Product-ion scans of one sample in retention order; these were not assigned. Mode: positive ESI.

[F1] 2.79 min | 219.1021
  121.059: 9
  129.059: 14
  135.121: 9
  136.999: 10
  137.055: 9
  144.029: 11
  149.023: 12
  150.954: 9
  156.036: 9
  157.014: 9
  157.044: 11
  157.094: 10
  168.978: 9
  175.052: 9
  175.106: 10
  178.947: 9
  192.058: 10
  196.960: 11
  199.094: 9
  203.144: 10
  217.107: 9
  219.099: 100

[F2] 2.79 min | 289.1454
  101.005: 6
  102.088: 6
  131.075: 6
  138.094: 6
  145.075: 7
  145.102: 6
  161.088: 6
  175.113: 6
  177.081: 6
  189.104: 6
  195.109: 6
  198.048: 6
  209.114: 100
  210.116: 21
  213.046: 7
  215.096: 7
  235.129: 6
  244.115: 6
  258.188: 6
  262.092: 6
  287.064: 6
  287.148: 9

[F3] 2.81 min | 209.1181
  96.003: 11
  130.127: 12
  130.163: 13
  131.046: 11
  132.103: 13
  133.102: 11
  134.980: 13
  139.046: 13
  146.026: 12
  147.050: 11
  151.071: 100
  152.988: 14
  157.984: 11
  170.041: 14
  171.117: 13
  172.063: 15
  178.065: 12
  189.127: 14
  189.175: 12
  191.103: 77
  205.041: 12
  207.138: 21

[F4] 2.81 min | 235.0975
  113.056: 37
  122.952: 35
  146.035: 38
  147.067: 37
  147.115: 34
  159.026: 35
  163.110: 39
  164.106: 36
  169.128: 50
  173.078: 36
  185.129: 34
  187.070: 40
  193.086: 100
  193.127: 42
  195.165: 37
  196.044: 66
  206.079: 36
  207.089: 34
  212.083: 36
  219.105: 39
  220.105: 34
  225.114: 35

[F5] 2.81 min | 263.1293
  109.066: 45
  111.046: 56
  134.975: 59
  135.040: 83
  143.030: 44
  153.057: 61
  154.098: 53
  163.109: 67
  164.108: 45
  166.054: 45
  172.976: 66
  180.113: 45
  194.082: 45
  199.056: 59
  200.044: 50
  220.102: 100
  231.084: 48
  233.085: 77
  234.095: 46
  254.070: 45
  257.977: 45
  261.146: 75

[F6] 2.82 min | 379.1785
  95.048: 6
  111.052: 7
  135.026: 6
  148.075: 5
  185.110: 8
  191.103: 7
  193.082: 16
  195.140: 5
  197.041: 5
  201.028: 6
  209.113: 100
  210.115: 13
  215.049: 5
  235.061: 5
  264.096: 5
  302.194: 8
  304.128: 6
  332.050: 5
  359.146: 6
  361.140: 7
  377.155: 21
  377.189: 18

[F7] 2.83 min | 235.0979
  105.069: 85
  112.990: 49
  116.006: 59
  118.998: 76
  120.045: 51
  123.080: 57
  129.071: 63
  131.082: 100
  145.036: 65
  155.011: 53
  170.033: 84
  175.063: 51
  183.060: 65
  187.950: 61
  196.047: 64
  197.024: 61
  207.165: 60
  215.064: 53
  218.081: 52
  219.098: 89
  225.769: 77
  233.077: 95

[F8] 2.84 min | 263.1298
  121.028: 33
  124.990: 33
  137.060: 33
  161.090: 70
  163.105: 33
  176.152: 31
  180.115: 39
  183.103: 57
  188.120: 31
  218.019: 37
  219.097: 56
  220.103: 100
  226.098: 41
  236.100: 33
  238.108: 48
  240.083: 35
  242.083: 35
  243.017: 33
  245.104: 40
  246.094: 31
  247.986: 33
  259.087: 31

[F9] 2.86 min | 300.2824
  103.049: 32
  153.057: 30
  165.089: 30
  179.107: 34
  194.071: 40
  201.076: 32
  202.062: 34
  203.090: 30
  207.098: 30
  209.151: 54
  211.065: 35
  219.094: 37
  220.100: 45
  221.104: 29
  223.091: 100
  229.106: 30
  246.025: 34
  256.085: 35
  261.144: 29
  263.734: 38
  277.102: 32
  279.085: 30

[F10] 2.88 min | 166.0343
  86.018: 4
  101.873: 4
  104.048: 5
  105.074: 5
  109.009: 12
  109.102: 6
  110.015: 5
  111.008: 4
  111.078: 5
  113.039: 5
  122.102: 4
  123.003: 7
  123.025: 13
  123.114: 6
  125.020: 5
  136.025: 4
  137.003: 24
  139.076: 5
  141.000: 5
  147.110: 5
  148.020: 12
  166.031: 100

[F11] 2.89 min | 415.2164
  95.048: 4
  132.059: 4
  150.019: 4
  153.038: 4
  155.036: 4
  167.068: 6
  190.088: 4
  211.058: 5
  219.098: 100
  220.101: 19
  221.108: 9
  223.139: 5
  227.093: 5
  231.029: 5
  237.106: 11
  254.114: 5
  273.182: 4
  275.083: 4
  282.132: 5
  287.193: 5
  404.171: 4
  413.129: 6

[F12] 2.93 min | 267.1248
  109.102: 63
  127.109: 34
  131.093: 32
  137.062: 29
  151.079: 31
  165.038: 29
  165.090: 30
  178.051: 40
  191.165: 35
  193.089: 45
  209.082: 33
  215.946: 34
  225.034: 32
  225.096: 32
  235.129: 46
  244.090: 38
  247.060: 35
  249.151: 44
  251.130: 48
  252.154: 30
  265.103: 46
  265.140: 100

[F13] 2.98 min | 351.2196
  95.087: 27
  145.102: 29
  154.029: 30
  157.117: 27
  159.067: 27
  162.055: 29
  170.103: 28
  196.034: 35
  203.065: 26
  221.114: 39
  231.087: 26
  237.150: 35
  245.046: 27
  246.132: 32
  249.048: 26
  292.111: 32
  302.157: 30
  303.161: 34
  321.137: 29
  349.123: 33
  349.167: 47
  349.198: 100

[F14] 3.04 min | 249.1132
  95.083: 34
  115.042: 46
  119.080: 42
  133.100: 34
  141.000: 34
  141.021: 35
  147.118: 41
  155.068: 35
  158.101: 37
  159.081: 38
  162.040: 35
  163.019: 34
  167.067: 40
  180.993: 40
  185.099: 34
  202.090: 34
  209.112: 39
  213.034: 34
  213.122: 41
  231.135: 51
  247.105: 60
  247.127: 100

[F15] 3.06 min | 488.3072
  131.043: 65
  131.089: 65
  158.111: 65
  165.089: 74
  166.098: 81
  175.071: 100
  179.110: 78
  181.081: 64
  215.105: 65
  219.096: 100
  221.150: 66
  231.108: 69
  233.107: 66
  254.114: 71
  288.126: 66
  295.160: 83
  297.802: 65
  363.116: 65
  466.093: 65
  470.272: 87
  485.213: 90
  486.237: 94

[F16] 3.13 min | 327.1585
  130.077: 30
  135.080: 30
  142.075: 30
  169.124: 51
  171.102: 32
  223.090: 45
  225.126: 33
  233.140: 29
  234.092: 31
  254.120: 29
  261.078: 30
  263.101: 34
  266.116: 36
  286.131: 36
  287.120: 45
  291.192: 100
  291.683: 32
  309.208: 58
  310.213: 39
  325.124: 35
  325.152: 91
  325.182: 44

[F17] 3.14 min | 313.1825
  105.067: 11
  125.057: 10
  153.091: 9
  161.096: 10
  163.111: 11
  165.084: 15
  174.064: 12
  205.118: 11
  229.104: 11
  233.113: 14
  234.992: 13
  235.057: 10
  235.107: 9
  235.128: 10
  237.145: 100
  270.108: 12
  270.163: 15
  275.086: 10
  276.951: 11
  290.094: 11
  293.205: 9
  301.067: 10

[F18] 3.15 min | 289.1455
  130.077: 40
  145.097: 45
  150.034: 41
  159.024: 43
  159.118: 45
  164.114: 42
  170.116: 46
  171.117: 88
  181.124: 40
  191.150: 51
  197.118: 40
  207.135: 67
  209.118: 58
  211.156: 53
  220.882: 43
  229.120: 100
  245.087: 41
  247.174: 61
  252.230: 45
  258.086: 40
  278.128: 42
  287.126: 64

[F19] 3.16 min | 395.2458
  120.091: 42
  132.089: 46
  176.073: 43
  181.121: 70
  182.079: 56
  214.143: 54
  254.152: 44
  258.992: 42
  270.127: 41
  285.102: 42
  288.165: 41
  290.016: 42
  317.122: 46
  317.202: 55
  320.233: 42
  326.216: 45
  354.194: 42
  355.118: 48
  363.153: 50
  374.791: 43
  393.184: 100
  393.225: 82

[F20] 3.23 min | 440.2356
  131.089: 8
  135.084: 8
  154.199: 10
  161.095: 13
  175.109: 11
  183.125: 12
  187.081: 8
  211.072: 9
  213.043: 8
  227.072: 9
  227.105: 9
  240.133: 10
  269.098: 8
  291.189: 21
  296.118: 9
  330.688: 8
  333.140: 8
  349.133: 8
  361.181: 8
  415.278: 8
  438.262: 11
  440.230: 100

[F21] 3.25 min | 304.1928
  91.053: 77
  95.097: 68
  122.101: 69
  123.078: 89
  128.071: 70
  135.119: 68
  137.092: 69
  143.085: 76
  151.074: 68
  155.066: 69
  195.096: 100
  203.139: 79
  204.007: 80
  223.946: 72
  231.099: 72
  263.157: 77
  265.100: 70
  267.107: 73
  269.225: 77
  281.134: 92
  288.818: 76
  289.169: 72

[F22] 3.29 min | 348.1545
  91.051: 7
  105.071: 8
  127.028: 6
  128.062: 13
  130.085: 100
  135.077: 7
  147.125: 6
  149.097: 7
  155.083: 7
  160.125: 8
  168.079: 6
  182.972: 7
  194.096: 7
  206.114: 6
  233.043: 8
  270.111: 6
  287.210: 7
  313.139: 6
  317.170: 7
  339.117: 8
  346.135: 7
  346.324: 8

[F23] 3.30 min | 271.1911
  109.099: 88
  128.062: 42
  144.094: 100
  146.108: 50
  149.104: 65
  152.054: 46
  155.093: 58
  157.100: 45
  157.124: 44
  160.115: 45
  168.103: 54
  194.104: 43
  195.095: 45
  195.123: 49
  198.107: 45
  198.942: 53
  205.186: 44
  217.127: 55
  225.127: 48
  239.009: 55
  240.111: 51
  251.197: 44

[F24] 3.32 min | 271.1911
  106.074: 67
  109.096: 62
  134.103: 58
  153.025: 59
  157.099: 59
  161.056: 62
  185.131: 65
  187.071: 72
  187.120: 62
  188.006: 60
  189.126: 100
  201.124: 67
  207.110: 64
  213.131: 64
  213.161: 82
  222.091: 58
  223.105: 76
  223.211: 62
  228.087: 62
  229.158: 58
  237.142: 80
  255.169: 86

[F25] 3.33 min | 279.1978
  101.001: 20
  109.100: 8
  124.986: 8
  166.047: 9
  175.042: 10
  184.083: 9
  203.104: 100
  204.106: 13
  206.194: 8
  214.067: 8
  221.116: 13
  223.136: 9
  231.117: 8
  231.137: 12
  237.126: 12
  237.151: 10
  241.062: 8
  241.087: 9
  247.110: 8
  259.091: 8
  261.144: 11
  277.175: 25

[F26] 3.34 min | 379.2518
  109.099: 42
  116.969: 26
  119.081: 26
  173.060: 24
  181.103: 27
  196.868: 28
  198.101: 24
  203.111: 24
  205.098: 48
  209.120: 31
  213.090: 24
  234.105: 28
  243.069: 24
  243.097: 26
  252.044: 28
  269.151: 37
  301.174: 43
  309.126: 26
  317.142: 25
  327.108: 31
  342.221: 24
  377.230: 100

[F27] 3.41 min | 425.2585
  183.114: 9
  223.129: 29
  253.138: 12
  263.165: 16
  279.154: 38
  293.177: 14
  294.177: 25
  295.181: 12
  307.186: 14
  323.185: 21
  326.168: 9
  347.152: 9
  378.236: 9
  379.158: 10
  379.209: 100
  380.206: 16
  381.211: 9
  389.227: 11
  391.242: 11
  407.238: 30
  423.216: 17
  423.266: 16

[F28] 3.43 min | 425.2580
  82.994: 12
  124.084: 16
  168.066: 12
  223.127: 14
  261.143: 19
  271.149: 13
  279.154: 77
  280.161: 17
  294.179: 61
  295.183: 29
  321.190: 12
  323.181: 32
  324.188: 14
  326.169: 23
  327.175: 12
  362.236: 24
  377.228: 15
  379.206: 100
  380.214: 19
  423.203: 13
  423.236: 13
  423.263: 20

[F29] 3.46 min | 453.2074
  163.113: 86
  175.079: 51
  181.119: 49
  182.983: 52
  184.134: 49
  190.080: 54
  194.113: 51
  202.167: 49
  225.058: 51
  234.184: 51
  237.114: 58
  255.105: 60
  291.163: 53
  305.143: 85
  331.120: 49
  356.134: 52
  358.214: 62
  367.052: 57
  368.686: 51
  406.688: 60
  438.219: 53
  451.232: 100

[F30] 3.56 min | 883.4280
  145.068: 4
  153.089: 5
  172.113: 6
  220.094: 10
  245.152: 5
  249.041: 4
  256.097: 7
  347.169: 5
  369.168: 4
  453.200: 100
  453.745: 7
  454.202: 30
  455.207: 8
  469.192: 5
  509.298: 6
  591.365: 5
  624.467: 5
  652.346: 5
  669.090: 5
  692.819: 5
  763.785: 5
  880.446: 6

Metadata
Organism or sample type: Cyanobacteria
MS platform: maXis
Preparation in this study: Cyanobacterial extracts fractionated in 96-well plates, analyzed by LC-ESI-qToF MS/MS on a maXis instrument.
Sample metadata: method: LC-ESI-qToF MS/MS, maXis
Data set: Cyanobacteria
